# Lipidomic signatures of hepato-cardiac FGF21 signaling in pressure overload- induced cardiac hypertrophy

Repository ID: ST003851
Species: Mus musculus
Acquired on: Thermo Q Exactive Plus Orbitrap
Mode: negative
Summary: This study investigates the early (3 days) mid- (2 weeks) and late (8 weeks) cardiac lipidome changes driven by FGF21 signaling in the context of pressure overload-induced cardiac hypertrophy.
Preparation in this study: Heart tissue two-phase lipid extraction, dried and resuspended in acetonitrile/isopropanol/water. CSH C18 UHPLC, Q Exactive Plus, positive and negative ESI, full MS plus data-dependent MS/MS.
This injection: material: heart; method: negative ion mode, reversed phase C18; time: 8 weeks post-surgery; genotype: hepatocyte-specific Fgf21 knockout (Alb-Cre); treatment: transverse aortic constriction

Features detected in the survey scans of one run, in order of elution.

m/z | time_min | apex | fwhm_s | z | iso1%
172.8886 | 7.93 | 8.3e4 | 107 | - | -
365.0247 | 7.93 | 7.2e4 | 101 | - | -
637.0499 | 7.93 | 6.7e4 | 35 | - | -
523.0399 | 7.93 | 6.6e4 | 4 | - | -
461.0435 | 7.93 | 5.9e4 | 34 | - | -
718.5404 | 7.95 | 1.8e5 | 8 | 1 | 44
836.5813 | 7.95 | 1.5e5 | 11 | 1 | 48
178.8872 | 7.95 | 1.5e5 | 55 | - | -
259.0008 | 7.95 | 1.2e5 | 36 | - | -
273.0168 | 7.95 | 1.0e5 | 39 | - | -
262.9949 | 7.95 | 7.3e4 | 34 | - | -
251.1400 | 7.95 | 6.9e4 | 32 | - | -
513.0360 | 7.95 | 6.6e4 | 13 | - | -
279.1636 | 7.95 | 5.7e4 | 32 | - | -
229.0088 | 7.96 | 8.8e4 | 54 | - | -
926.4927 | 7.96 | 7.9e4 | 10 | - | -
212.9971 | 7.96 | 7.4e4 | 4 | - | -
768.5325 | 7.96 | 6.7e4 | 9 | - | -
344.9981 | 7.96 | 5.7e4 | 10 | - | -
355.0202 | 7.97 | 1.2e5 | 64 | - | -
795.5515 | 7.97 | 1.2e5 | 23 | 1 | 48
927.4907 | 7.97 | 1.2e5 | 12 | 1 | 62
892.5383 | 7.97 | 1.1e5 | 10 | 1 | 58
403.0214 | 7.97 | 7.2e4 | 12 | - | -
371.0153 | 7.97 | 6.8e4 | 50 | - | -
814.5981 | 7.98 | 1.6e5 | 13 | 1 | 51
301.0118 | 7.98 | 1.1e5 | 8 | - | -
529.0305 | 7.98 | 9.0e4 | 9 | - | -
289.0116 | 7.98 | 6.5e4 | 44 | - | -
681.0383 | 7.98 | 6.0e4 | 8 | - | -
846.5481 | 7.99 | 6.9e4 | 8 | - | -
341.8578 | 8.01 | 1.2e5 | 16 | - | -
373.0110 | 8.01 | 1.0e5 | 17 | - | -
162.8872 | 8.01 | 9.9e4 | 55 | - | -
742.6324 | 8.01 | 8.5e4 | 33 | 1 | 60
583.0397 | 8.01 | 7.0e4 | 49 | - | -
541.0307 | 8.01 | 6.0e4 | 28 | - | -
567.0276 | 8.01 | 5.9e4 | 8 | - | -
773.5330 | 8.02 | 2.0e5 | 10 | - | -
342.8555 | 8.02 | 1.3e5 | 20 | - | -
279.1715 | 8.02 | 1.0e5 | 29 | - | -
387.0268 | 8.02 | 9.9e4 | 29 | - | -
353.0245 | 8.02 | 9.9e4 | 57 | - | -
447.0275 | 8.02 | 9.4e4 | 33 | - | -
226.9941 | 8.02 | 8.9e4 | 32 | - | -
156.0653 | 8.02 | 8.9e4 | 28 | - | -
212.9971 | 8.02 | 8.3e4 | 5 | - | -
861.5935 | 8.02 | 8.2e4 | 27 | - | -
166.8899 | 8.02 | 8.1e4 | 16 | - | -
850.5975 | 8.02 | 7.3e4 | 7 | - | -
245.0039 | 8.02 | 6.9e4 | 29 | - | -
559.0214 | 8.02 | 6.1e4 | 9 | - | -
397.0109 | 8.02 | 5.8e4 | 10 | - | -
651.0283 | 8.02 | 5.7e4 | 12 | - | -
283.0011 | 8.04 | 8.5e4 | 74 | - | -
176.9969 | 8.04 | 6.6e4 | 30 | - | -
335.0139 | 8.04 | 5.9e4 | 18 | - | -
257.0048 | 8.04 | 5.8e4 | 32 | - | -
200.8580 | 8.06 | 1.3e5 | 10 | - | -
235.1448 | 8.06 | 7.6e4 | 31 | - | -
812.5817 | 8.06 | 6.8e4 | 13 | - | -
242.9056 | 8.06 | 6.1e4 | 10 | - | -
762.6007 | 8.08 | 2.3e5 | 27 | 1 | 53
839.6191 | 8.08 | 1.3e5 | 29 | - | -
315.0076 | 8.08 | 6.6e4 | 32 | - | -
860.5910 | 8.09 | 2.9e5 | 29 | - | -
843.5931 | 8.09 | 1.9e5 | 29 | 1 | 58
855.5959 | 8.09 | 1.7e5 | 10 | - | -
192.9884 | 8.09 | 9.1e4 | 73 | - | -
166.0861 | 8.09 | 8.7e4 | 22 | - | -
204.9885 | 8.09 | 8.2e4 | 46 | - | -
863.5655 | 8.09 | 7.8e4 | 25 | - | -
419.0330 | 8.09 | 7.7e4 | 54 | - | -
401.0058 | 8.09 | 7.6e4 | 59 | - | -
485.0245 | 8.09 | 7.4e4 | 12 | - | -
433.0484 | 8.09 | 5.9e4 | 27 | - | -
164.8879 | 8.10 | 1.6e5 | 30 | - | -
838.5611 | 8.10 | 1.3e5 | 13 | 1 | 57
246.9997 | 8.10 | 9.9e4 | 27 | - | -
625.0499 | 8.10 | 7.2e4 | 22 | - | -
220.9836 | 8.10 | 6.4e4 | 27 | - | -
163.9123 | 8.10 | 6.4e4 | 20 | - | -
509.0433 | 8.10 | 6.3e4 | 5 | - | -
219.1132 | 8.12 | 9.8e4 | 38 | - | -
840.6221 | 8.13 | 9.5e4 | 12 | - | -
200.9972 | 8.13 | 7.9e4 | 73 | - | -
481.0295 | 8.14 | 6.0e4 | 27 | - | -
954.5075 | 8.15 | 1.7e5 | 13 | - | -
866.5927 | 8.15 | 7.9e4 | 13 | - | -
834.5666 | 8.15 | 7.1e4 | 17 | - | -
340.8598 | 8.15 | 7.0e4 | 19 | - | -
194.9877 | 8.15 | 6.1e4 | 28 | - | -
847.4420 | 8.16 | 1.3e5 | 8 | 1 | 51
798.4397 | 8.16 | 1.1e5 | 12 | 1 | 49
851.5645 | 8.16 | 9.3e4 | 23 | - | -
341.0041 | 8.16 | 9.2e4 | 59 | - | -
873.5676 | 8.16 | 9.0e4 | 12 | - | -
202.9928 | 8.16 | 7.8e4 | 71 | - | -
661.0309 | 8.16 | 6.7e4 | 20 | - | -
814.4328 | 8.16 | 6.5e4 | 5 | - | -
255.2329 | 8.16 | 6.1e4 | 21 | - | -
196.8780 | 8.16 | 5.9e4 | 27 | - | -
821.5666 | 8.18 | 2.7e5 | 14 | 1 | 43
1458.0911 | 8.18 | 1.0e5 | 8 | 1 | 85
952.5075 | 8.19 | 1.9e5 | 14 | - | -
161.8882 | 8.19 | 8.4e4 | 64 | - | -
607.0589 | 8.19 | 7.1e4 | 15 | - | -
744.5561 | 8.20 | 3.7e5 | 12 | 1 | 41
850.5612 | 8.20 | 1.8e5 | 22 | - | -
170.9863 | 8.20 | 1.2e5 | 85 | - | -
154.9912 | 8.20 | 7.2e4 | 29 | - | -
417.0173 | 8.20 | 6.9e4 | 7 | - | -
953.5065 | 8.21 | 3.0e5 | 14 | - | -
918.5542 | 8.21 | 2.4e5 | 14 | 1 | 65
818.5711 | 8.21 | 2.4e5 | 8 | - | -
872.5643 | 8.21 | 1.3e5 | 13 | - | -
955.5086 | 8.21 | 9.4e4 | 12 | - | -
909.4590 | 8.21 | 9.1e4 | 9 | - | -
752.5519 | 8.21 | 8.1e4 | 10 | - | -
842.5924 | 8.21 | 7.8e4 | 9 | - | -
218.1292 | 8.21 | 7.2e4 | 26 | - | -
862.5609 | 8.21 | 6.6e4 | 13 | - | -
391.0025 | 8.21 | 6.4e4 | 42 | - | -
697.0497 | 8.21 | 5.9e4 | 17 | - | -
281.2487 | 8.23 | 6.2e4 | 11 | - | -
399.0267 | 8.23 | 5.8e4 | 7 | - | -
827.6289 | 8.24 | 1.1e5 | 9 | 1 | 49
547.0214 | 8.24 | 7.7e4 | 33 | - | -
389.0060 | 8.24 | 6.4e4 | 7 | - | -
231.0046 | 8.24 | 6.0e4 | 19 | - | -
253.1192 | 8.26 | 6.4e4 | 33 | - | -
515.0515 | 8.26 | 6.1e4 | 20 | - | -
301.0117 | 8.26 | 6.0e4 | 12 | - | -
607.0221 | 8.26 | 5.9e4 | 27 | - | -
481.0126 | 8.27 | 5.8e4 | 11 | - | -
910.4608 | 8.28 | 6.3e4 | 6 | - | -
178.8574 | 8.29 | 1.7e5 | 4 | - | -
599.5009 | 8.30 | 1.6e5 | 8 | 1 | 55
176.8574 | 8.30 | 8.6e4 | 7 | - | -
477.0179 | 8.30 | 6.9e4 | 28 | - | -
315.0082 | 8.30 | 6.0e4 | 5 | - | -
938.4097 | 8.32 | 7.3e4 | 3 | - | -
317.0056 | 8.32 | 7.0e4 | 7 | - | -
268.9856 | 8.32 | 6.3e4 | 19 | - | -
235.0030 | 8.32 | 5.9e4 | 5 | - | -
212.8485 | 8.33 | 2.2e5 | 19 | - | -
210.8477 | 8.33 | 2.1e5 | 6 | - | -
176.8581 | 8.33 | 1.6e5 | 14 | - | -
860.4548 | 8.33 | 1.5e5 | 7 | 1 | 52
214.8506 | 8.33 | 1.1e5 | 8 | - | -
180.8547 | 8.33 | 9.7e4 | 8 | - | -
601.0307 | 8.33 | 9.7e4 | 5 | - | -
325.1805 | 8.33 | 9.4e4 | 14 | - | -
242.9055 | 8.33 | 9.3e4 | 5 | - | -
212.9972 | 8.33 | 9.0e4 | 8 | - | -
240.8248 | 8.33 | 8.8e4 | 8 | - | -
413.0256 | 8.33 | 8.4e4 | 6 | - | -
599.0350 | 8.33 | 8.0e4 | 22 | - | -
543.0465 | 8.33 | 8.0e4 | 55 | - | -
621.0384 | 8.33 | 7.4e4 | 6 | - | -
201.8580 | 8.33 | 7.3e4 | 6 | - | -
245.8241 | 8.33 | 7.2e4 | 4 | - | -
208.8480 | 8.33 | 6.8e4 | 8 | - | -
307.0021 | 8.33 | 6.7e4 | 10 | - | -
181.8560 | 8.33 | 6.6e4 | 6 | - | -
159.9775 | 8.33 | 6.4e4 | 39 | - | -
517.0312 | 8.33 | 6.2e4 | 11 | - | -
445.0319 | 8.33 | 6.2e4 | 27 | - | -
601.0507 | 8.33 | 6.0e4 | 11 | - | -
631.0405 | 8.33 | 5.7e4 | 21 | - | -
725.6418 | 8.35 | 2.3e5 | 25 | 1 | 52
179.8589 | 8.35 | 1.9e5 | 19 | - | -
179.8559 | 8.35 | 1.3e5 | 18 | - | -
214.9930 | 8.35 | 9.6e4 | 57 | - | -
336.8558 | 8.35 | 7.5e4 | 4 | - | -
367.0036 | 8.35 | 7.1e4 | 11 | - | -
467.0337 | 8.35 | 6.7e4 | 9 | - | -
643.0226 | 8.35 | 5.8e4 | 6 | - | -
206.8499 | 8.37 | 1.3e5 | 19 | - | -
214.8456 | 8.37 | 7.5e4 | 8 | - | -
184.8575 | 8.37 | 6.9e4 | 6 | - | -
207.8777 | 8.37 | 6.7e4 | 5 | - | -
605.0261 | 8.37 | 6.5e4 | 6 | - | -
523.0220 | 8.37 | 5.9e4 | 6 | - | -
178.8576 | 8.38 | 3.4e5 | 6 | - | -
767.5437 | 8.38 | 8.6e4 | 11 | - | -
264.9906 | 8.38 | 7.5e4 | 15 | - | -
968.5696 | 8.38 | 7.1e4 | 6 | - | -
701.0447 | 8.38 | 7.0e4 | 9 | - | -
327.0077 | 8.38 | 6.7e4 | 24 | - | -
533.0420 | 8.39 | 9.3e4 | 8 | - | -
453.0187 | 8.39 | 5.8e4 | 16 | - | -
913.5816 | 8.40 | 1.3e5 | 6 | - | -
463.0221 | 8.40 | 9.4e4 | 3 | - | -
245.0039 | 8.40 | 6.6e4 | 8 | - | -
794.5703 | 8.41 | 2.3e5 | 13 | - | -
210.8474 | 8.41 | 9.7e4 | 6 | - | -
747.6162 | 8.41 | 9.0e4 | 6 | - | -
495.0286 | 8.41 | 8.4e4 | 9 | - | -
583.0403 | 8.41 | 8.2e4 | 11 | - | -
643.0403 | 8.41 | 7.1e4 | 23 | - | -
170.9897 | 8.41 | 6.9e4 | 6 | - | -
231.9311 | 8.41 | 6.0e4 | 13 | - | -
283.2643 | 8.42 | 1.5e5 | 12 | - | -
561.0368 | 8.42 | 1.1e5 | 11 | - | -
211.8491 | 8.42 | 1.0e5 | 9 | - | -
1003.5209 | 8.43 | 9.6e4 | 10 | - | -
547.0582 | 8.43 | 7.3e4 | 5 | - | -
267.0097 | 8.43 | 6.5e4 | 10 | - | -
971.4256 | 8.44 | 3.6e5 | 13 | - | -
627.0279 | 8.44 | 9.2e4 | 8 | - | -
281.0250 | 8.44 | 6.2e4 | 6 | - | -
729.6157 | 8.45 | 2.3e5 | 29 | - | -
795.5720 | 8.45 | 1.8e5 | 12 | - | -
791.2678 | 8.46 | 1.6e5 | 8 | - | -
327.2332 | 8.46 | 1.2e5 | 10 | - | -
790.8042 | 8.46 | 9.5e4 | 4 | - | -
747.5179 | 8.46 | 9.0e4 | 4 | - | -
591.0467 | 8.46 | 8.3e4 | 8 | - | -
235.0030 | 8.46 | 7.2e4 | 8 | - | -
972.4284 | 8.47 | 1.6e5 | 10 | - | -
423.0081 | 8.47 | 6.8e4 | 39 | - | -
908.4652 | 8.48 | 1.8e5 | 10 | - | -
941.4720 | 8.48 | 1.3e5 | 17 | - | -
413.0255 | 8.48 | 9.1e4 | 13 | - | -
673.0520 | 8.48 | 7.8e4 | 12 | - | -
513.0191 | 8.49 | 9.4e4 | 13 | - | -
381.0196 | 8.49 | 8.6e4 | 16 | - | -
938.4707 | 8.51 | 3.1e5 | 19 | - | -
178.8575 | 8.51 | 1.6e5 | 6 | - | -
212.9971 | 8.51 | 1.2e5 | 4 | - | -
349.0131 | 8.51 | 1.2e5 | 20 | - | -
789.8078 | 8.51 | 1.2e5 | 10 | - | -
445.0319 | 8.51 | 9.5e4 | 11 | - | -
569.0241 | 8.51 | 7.9e4 | 11 | - | -
293.1791 | 8.51 | 7.7e4 | 6 | - | -
210.8476 | 8.52 | 1.4e5 | 3 | - | -
730.6186 | 8.52 | 1.2e5 | 10 | - | -
161.9123 | 8.52 | 8.6e4 | 5 | - | -
267.0062 | 8.52 | 7.9e4 | 25 | - | -
309.1745 | 8.52 | 7.4e4 | 13 | - | -
657.0567 | 8.52 | 7.4e4 | 35 | - | -
211.8474 | 8.52 | 6.7e4 | 3 | - | -
174.8597 | 8.53 | 2.9e5 | 7 | - | -
858.5272 | 8.53 | 2.2e5 | 18 | - | -
182.8554 | 8.53 | 1.8e5 | 19 | - | -
916.4807 | 8.53 | 1.5e5 | 4 | 1 | 66
180.8546 | 8.53 | 1.4e5 | 6 | - | -
214.8506 | 8.53 | 9.7e4 | 6 | - | -
214.8456 | 8.53 | 8.3e4 | 4 | - | -
363.0292 | 8.53 | 7.9e4 | 4 | - | -
207.8777 | 8.53 | 7.6e4 | 11 | - | -
481.3325 | 8.53 | 7.6e4 | 15 | - | -
463.0225 | 8.53 | 7.5e4 | 11 | - | -
655.0411 | 8.53 | 7.1e4 | 10 | - | -
152.9956 | 8.53 | 6.3e4 | 84 | - | -
267.0096 | 8.53 | 6.2e4 | 7 | - | -
177.8587 | 8.54 | 3.2e5 | 8 | - | -
182.8604 | 8.54 | 1.8e5 | 10 | - | -
209.8489 | 8.54 | 1.7e5 | 7 | - | -
154.9913 | 8.54 | 7.9e4 | 60 | - | -
230.9867 | 8.54 | 6.3e4 | 8 | - | -
541.0503 | 8.54 | 6.2e4 | 6 | - | -
150.8882 | 8.55 | 8.9e4 | 7 | - | -
641.0446 | 8.55 | 7.2e4 | 9 | - | -
201.8790 | 8.55 | 6.2e4 | 9 | - | -
477.0180 | 8.55 | 5.8e4 | 32 | - | -
801.6135 | 8.57 | 1.8e5 | 12 | - | -
399.0101 | 8.57 | 6.9e4 | 13 | - | -
419.2571 | 8.57 | 5.8e4 | 6 | - | -
367.0040 | 8.57 | 5.8e4 | 11 | - | -
623.0341 | 8.57 | 5.8e4 | 22 | - | -
700.5298 | 8.58 | 1.4e5 | 9 | - | -
871.5827 | 8.58 | 9.4e4 | 9 | - | -
465.0177 | 8.58 | 7.7e4 | 34 | - | -
897.5983 | 8.58 | 6.0e4 | 9 | - | -
207.0044 | 8.58 | 5.9e4 | 108 | - | -
690.5087 | 8.60 | 2.6e5 | 9 | 1 | 44
840.6227 | 8.60 | 9.7e4 | 13 | - | -
451.0391 | 8.60 | 8.6e4 | 38 | - | -
162.8872 | 8.60 | 7.9e4 | 29 | - | -
1003.5228 | 8.60 | 7.7e4 | 10 | - | -
543.0466 | 8.60 | 7.4e4 | 85 | - | -
853.6450 | 8.60 | 7.0e4 | 6 | - | -
485.0247 | 8.60 | 6.0e4 | 6 | - | -
1029.5383 | 8.61 | 7.6e4 | 8 | - | -
968.5697 | 8.61 | 6.7e4 | 9 | - | -
736.5297 | 8.63 | 1.7e5 | 10 | 1 | 43
774.5453 | 8.63 | 1.4e5 | 11 | - | -
333.8566 | 8.65 | 8.8e4 | 8 | - | -
230.9879 | 8.65 | 6.8e4 | 9 | - | -
228.9053 | 8.65 | 6.6e4 | 9 | - | -
453.0184 | 8.65 | 5.8e4 | 16 | - | -
246.8236 | 8.67 | 2.4e5 | 13 | - | -
242.9056 | 8.67 | 2.3e5 | 8 | - | -
240.8250 | 8.67 | 1.7e5 | 9 | - | -
243.8240 | 8.67 | 1.6e5 | 12 | - | -
244.8228 | 8.67 | 1.6e5 | 11 | - | -
199.8502 | 8.67 | 1.5e5 | 7 | - | -
839.6194 | 8.67 | 1.4e5 | 61 | - | -
242.8233 | 8.67 | 1.3e5 | 7 | - | -
334.8556 | 8.67 | 8.9e4 | 8 | - | -
248.8257 | 8.67 | 8.4e4 | 10 | - | -
235.1448 | 8.67 | 6.7e4 | 18 | - | -
198.8635 | 8.67 | 6.2e4 | 5 | - | -
245.8946 | 8.67 | 5.8e4 | 7 | - | -
243.8992 | 8.68 | 2.0e5 | 6 | - | -
762.5454 | 8.68 | 1.8e5 | 8 | 1 | 45
336.8562 | 8.68 | 1.3e5 | 12 | - | -
608.5267 | 8.68 | 1.3e5 | 6 | - | -
201.8581 | 8.68 | 1.2e5 | 11 | - | -
325.1805 | 8.68 | 1.1e5 | 18 | - | -
245.8242 | 8.68 | 1.0e5 | 10 | - | -
273.0168 | 8.68 | 8.4e4 | 61 | - | -
258.9008 | 8.68 | 7.9e4 | 9 | - | -
212.9102 | 8.68 | 7.5e4 | 9 | - | -
244.8970 | 8.68 | 7.4e4 | 5 | - | -
226.9942 | 8.68 | 7.4e4 | 51 | - | -
906.6236 | 8.68 | 7.2e4 | 13 | - | -
417.0173 | 8.68 | 5.9e4 | 33 | - | -
766.5402 | 8.69 | 3.5e5 | 8 | 1 | 51
777.6135 | 8.69 | 2.7e5 | 8 | 1 | 44
368.9996 | 8.69 | 7.4e4 | 21 | - | -
789.6141 | 8.69 | 7.3e4 | 9 | - | -
784.5504 | 8.69 | 6.9e4 | 13 | - | -
413.0059 | 8.69 | 5.7e4 | 46 | - | -
726.5462 | 8.72 | 7.2e4 | 8 | - | -
369.0361 | 8.72 | 7.0e4 | 47 | - | -
212.9972 | 8.74 | 7.4e4 | 7 | - | -
172.8886 | 8.74 | 7.0e4 | 27 | - | -
230.9878 | 8.74 | 6.3e4 | 4 | - | -
219.8780 | 8.75 | 2.4e5 | 31 | - | -
341.8578 | 8.75 | 1.0e5 | 22 | - | -
356.9992 | 8.75 | 8.1e4 | 47 | - | -
182.9864 | 8.75 | 7.4e4 | 101 | - | -
531.0269 | 8.75 | 7.1e4 | 10 | - | -
235.1085 | 8.75 | 6.9e4 | 46 | - | -
483.0454 | 8.75 | 6.8e4 | 34 | - | -
224.9978 | 8.75 | 6.7e4 | 26 | - | -
347.0139 | 8.75 | 6.0e4 | 6 | - | -
505.0119 | 8.75 | 5.7e4 | 24 | - | -
218.8772 | 8.76 | 1.2e5 | 30 | - | -
541.0308 | 8.76 | 6.9e4 | 16 | - | -
164.8879 | 8.77 | 1.3e5 | 25 | - | -
307.0022 | 8.77 | 6.4e4 | 57 | - | -
195.0065 | 8.77 | 5.8e4 | 25 | - | -
158.8919 | 8.78 | 3.6e5 | 30 | - | -
820.5641 | 8.78 | 1.7e5 | 12 | 1 | 65
778.5407 | 8.78 | 1.3e5 | 12 | 1 | 54
236.9299 | 8.78 | 1.3e5 | 21 | - | -
234.9291 | 8.78 | 8.4e4 | 28 | - | -
533.0424 | 8.78 | 6.8e4 | 78 | - | -
770.5718 | 8.79 | 3.0e5 | 13 | 1 | 47
979.5226 | 8.79 | 2.8e5 | 13 | 1 | 61
944.5698 | 8.79 | 2.3e5 | 13 | 1 | 65
898.5804 | 8.79 | 1.5e5 | 11 | 1 | 52
792.5773 | 8.79 | 9.1e4 | 13 | - | -
230.9312 | 8.79 | 8.0e4 | 27 | - | -
838.5972 | 8.79 | 7.4e4 | 9 | - | -
403.0218 | 8.79 | 7.0e4 | 26 | - | -
206.9719 | 8.79 | 6.8e4 | 23 | - | -
633.0371 | 8.79 | 6.0e4 | 17 | - | -
192.9279 | 8.79 | 5.9e4 | 14 | - | -
257.0050 | 8.79 | 5.7e4 | 18 | - | -
763.6041 | 8.80 | 1.0e5 | 25 | - | -
161.8883 | 8.80 | 8.9e4 | 57 | - | -
579.0277 | 8.80 | 8.6e4 | 61 | - | -
383.0155 | 8.80 | 8.4e4 | 68 | - | -
154.9729 | 8.80 | 8.0e4 | 20 | - | -
177.8878 | 8.80 | 7.6e4 | 10 | - | -
511.0399 | 8.80 | 6.3e4 | 155 | - | -
206.9416 | 8.82 | 2.3e5 | 25 | - | -
742.6322 | 8.82 | 8.4e4 | 26 | - | -
429.0368 | 8.82 | 6.7e4 | 63 | - | -
978.5232 | 8.83 | 1.8e5 | 15 | - | -
593.0436 | 8.83 | 6.7e4 | 24 | - | -
340.8599 | 8.83 | 6.1e4 | 13 | - | -
847.5826 | 8.84 | 2.8e5 | 14 | - | -
718.5308 | 8.84 | 1.7e5 | 16 | - | -
333.0184 | 8.84 | 9.9e4 | 52 | - | -
233.9302 | 8.84 | 8.5e4 | 31 | - | -
771.5578 | 8.84 | 7.1e4 | 11 | - | -
519.0270 | 8.84 | 7.0e4 | 73 | - | -
551.0332 | 8.84 | 6.4e4 | 63 | - | -
479.0339 | 8.85 | 7.2e4 | 61 | - | -
342.8556 | 8.86 | 1.1e5 | 23 | - | -
212.9972 | 8.86 | 6.1e4 | 10 | - | -
289.0117 | 8.88 | 6.7e4 | 129 | - | -
848.5863 | 8.89 | 1.3e5 | 13 | - | -
180.9724 | 8.89 | 1.0e5 | 20 | - | -
319.0024 | 8.89 | 5.9e4 | 50 | - | -
804.5563 | 8.90 | 1.5e5 | 8 | 1 | 48
335.0139 | 8.90 | 5.7e4 | 23 | - | -
419.0330 | 8.91 | 7.9e4 | 32 | - | -
487.0206 | 8.93 | 7.2e4 | 34 | - | -
661.0317 | 8.93 | 6.7e4 | 24 | - | -
243.8992 | 8.94 | 1.5e5 | 7 | - | -
455.0143 | 8.94 | 6.1e4 | 51 | - | -
212.9969 | 8.95 | 7.8e4 | 4 | - | -
197.0023 | 8.95 | 7.7e4 | 41 | - | -
